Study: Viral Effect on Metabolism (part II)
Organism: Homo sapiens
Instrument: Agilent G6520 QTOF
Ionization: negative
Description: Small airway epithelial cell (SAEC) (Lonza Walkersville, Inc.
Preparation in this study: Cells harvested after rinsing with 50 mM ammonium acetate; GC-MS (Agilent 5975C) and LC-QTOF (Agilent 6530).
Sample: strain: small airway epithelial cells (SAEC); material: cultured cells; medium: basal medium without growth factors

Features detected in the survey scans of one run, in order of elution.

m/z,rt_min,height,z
563.348,12.51,1.3e3,-
377.190,12.51,1.2e3,-
261.057,12.53,2.2e3,-
225.079,12.53,2.1e3,-
516.293,12.53,2.0e3,-
174.956,12.53,1.7e3,-
537.335,12.53,1.7e3,-
116.998,12.53,1.2e3,-
273.029,12.54,2.7e3,-
444.245,12.54,2.1e3,-
462.274,12.54,1.9e3,-
194.056,12.54,1.2e3,-
339.036,12.56,1.9e3,-
661.369,12.56,1.9e3,-
274.053,12.58,3.3e3,-
513.293,12.58,3.0e3,-
529.287,12.58,2.1e3,-
515.293,12.59,4.1e3,-
517.286,12.59,3.0e3,-
201.026,12.59,2.0e3,-
388.133,12.59,1.8e3,-
512.311,12.59,1.7e3,-
223.024,12.59,1.4e3,-
545.296,12.59,1.3e3,-
136.937,12.61,2.9e3,-
345.088,12.61,2.4e3,-
472.255,12.63,2.3e3,-
665.340,12.63,1.4e3,1
276.051,12.63,1.4e3,-
486.253,12.64,1.4e3,-
394.975,12.64,1.4e3,-
317.094,12.64,1.3e3,-
132.937,12.66,3.6e3,-
470.255,12.66,3.3e3,-
196.993,12.66,2.2e3,-
273.020,12.66,1.8e3,-
445.265,12.66,1.4e3,-
532.299,12.66,1.2e3,-
244.905,12.68,2.4e3,-
501.269,12.68,1.9e3,-
609.354,12.68,1.9e3,1
365.108,12.68,1.5e3,-
463.279,12.69,2.5e3,-
365.230,12.71,2.5e3,-
326.851,12.73,2.8e3,-
418.249,12.73,2.1e3,-
262.076,12.73,1.7e3,-
114.926,12.73,1.6e3,-
603.344,12.73,1.3e3,-
557.318,12.73,1.2e3,-
637.343,12.74,2.0e3,-
61.989,12.74,2.0e3,-
342.825,12.74,1.7e3,-
475.298,12.76,2.7e3,-
474.263,12.76,1.9e3,-
505.277,12.76,1.6e3,-
516.293,12.76,1.6e3,-
397.154,12.76,1.5e3,-
502.344,12.76,1.3e3,-
310.878,12.78,2.5e3,-
304.169,12.78,2.3e3,-
271.016,12.78,1.9e3,-
414.253,12.79,2.1e3,-
180.992,12.79,1.9e3,-
276.854,12.79,1.8e3,-
462.278,12.79,1.8e3,-
621.352,12.79,1.3e3,-
432.264,12.81,2.6e3,-
230.991,12.81,2.1e3,-
347.211,12.81,2.1e3,-
263.103,12.81,1.5e3,-
259.225,12.81,1.3e3,-
392.244,12.81,1.2e3,-
260.881,12.83,2.6e3,-
636.358,12.83,1.6e3,-
500.270,12.83,1.3e3,-
235.110,12.83,1.2e3,-
325.019,12.84,2.5e3,-
220.065,12.84,2.4e3,-
591.333,12.84,2.2e3,-
662.370,12.84,1.5e3,-
565.319,12.84,1.5e3,-
206.912,12.84,1.4e3,-
495.275,12.84,1.3e3,-
619.332,12.84,1.3e3,-
431.273,12.84,1.3e3,-
174.059,12.86,2.8e3,-
236.861,12.86,2.0e3,-
471.263,12.86,1.9e3,-
511.293,12.86,1.7e3,-
419.239,12.86,1.2e3,-
202.054,12.88,3.6e3,-
417.269,12.88,2.5e3,-
271.021,12.88,2.1e3,-
275.106,12.88,2.0e3,-
462.272,12.88,1.9e3,-
592.330,12.88,1.5e3,-
518.290,12.88,1.5e3,-
486.259,12.88,1.5e3,-
485.258,12.88,1.4e3,-
165.026,12.88,1.3e3,-
286.048,12.88,1.2e3,-
448.265,12.89,2.4e3,-
230.994,12.89,1.9e3,-
491.276,12.89,1.6e3,-
263.107,12.89,1.4e3,-
262.073,12.91,1.9e3,-
375.180,12.91,1.4e3,-
473.283,12.93,3.5e3,-
334.144,12.93,1.8e3,-
501.262,12.93,1.5e3,-
514.299,12.94,3.8e3,-
435.285,12.94,3.5e3,-
635.358,12.94,2.8e3,-
502.253,12.94,1.8e3,-
474.263,12.94,1.8e3,-
445.275,12.94,1.8e3,-
351.094,12.94,1.7e3,-
477.322,12.94,1.6e3,-
505.279,12.94,1.5e3,-
423.321,12.94,1.4e3,-
625.398,12.94,1.4e3,-
392.241,12.94,1.4e3,-
624.405,12.94,1.3e3,-
476.331,12.96,3.3e3,-
263.037,12.96,2.5e3,-
255.026,12.96,1.8e3,-
583.349,12.96,1.8e3,-
196.994,12.96,1.8e3,-
280.984,12.96,1.6e3,-
446.255,12.96,1.6e3,-
486.252,12.96,1.4e3,-
232.922,12.96,1.4e3,-
156.987,12.98,2.0e3,-
404.229,12.98,1.7e3,-
318.147,12.98,1.5e3,-
497.278,12.98,1.5e3,-
463.279,12.99,2.8e3,-
325.021,12.99,2.5e3,-
261.127,12.99,1.9e3,-
460.294,12.99,1.9e3,-
297.202,12.99,1.5e3,-
607.383,13.01,4.1e3,-
287.047,13.01,1.8e3,-
156.947,13.01,1.3e3,-
603.351,13.01,1.2e3,-
291.101,13.03,2.5e3,-
194.005,13.03,1.6e3,-
275.950,13.03,1.6e3,-
209.979,13.04,2.1e3,-
630.959,13.04,1.5e3,-
115.003,13.06,2.0e3,-
230.989,13.06,2.0e3,-
88.041,13.06,1.8e3,-
165.022,13.06,1.4e3,-
339.025,13.08,3.2e3,-
305.940,13.08,2.3e3,-
345.025,13.08,1.8e3,-
286.102,13.08,1.5e3,-
289.966,13.09,3.3e3,-
361.001,13.09,1.6e3,-
323.047,13.11,2.2e3,-
430.980,13.11,1.2e3,-
582.008,13.13,1.7e3,-
225.988,13.13,1.3e3,-
406.966,13.14,1.6e3,-
563.034,13.14,1.6e3,-
266.007,13.14,1.4e3,-
747.042,13.14,1.4e3,-
554.014,13.14,1.2e3,-
544.053,13.16,4.1e3,1
538.043,13.16,3.1e3,-
204.006,13.16,1.8e3,-
566.035,13.16,1.5e3,-
266.003,13.16,1.4e3,-
1054.101,13.16,1.2e3,1
809.156,13.16,1.2e3,1
560.026,13.18,4.1e3,1
522.069,13.18,3.3e3,1
528.078,13.18,1.9e3,1
228.047,13.18,1.8e3,-
687.104,13.18,1.6e3,-
576.004,13.18,1.6e3,-
885.066,13.18,1.5e3,-
1038.126,13.19,2.2e3,1
380.099,13.19,1.4e3,-
662.340,13.19,1.3e3,-
684.082,13.23,2.4e3,1
239.968,13.23,2.1e3,-
273.992,13.29,2.1e3,-
145.100,13.31,1.6e3,-
230.992,13.34,1.9e3,-
516.285,13.34,1.6e3,-
182.045,13.34,1.5e3,-
318.259,13.34,1.4e3,-
388.133,13.36,1.6e3,-
511.284,13.36,1.5e3,-
470.254,13.38,2.4e3,-
637.346,13.38,1.7e3,-
195.036,13.38,1.4e3,-
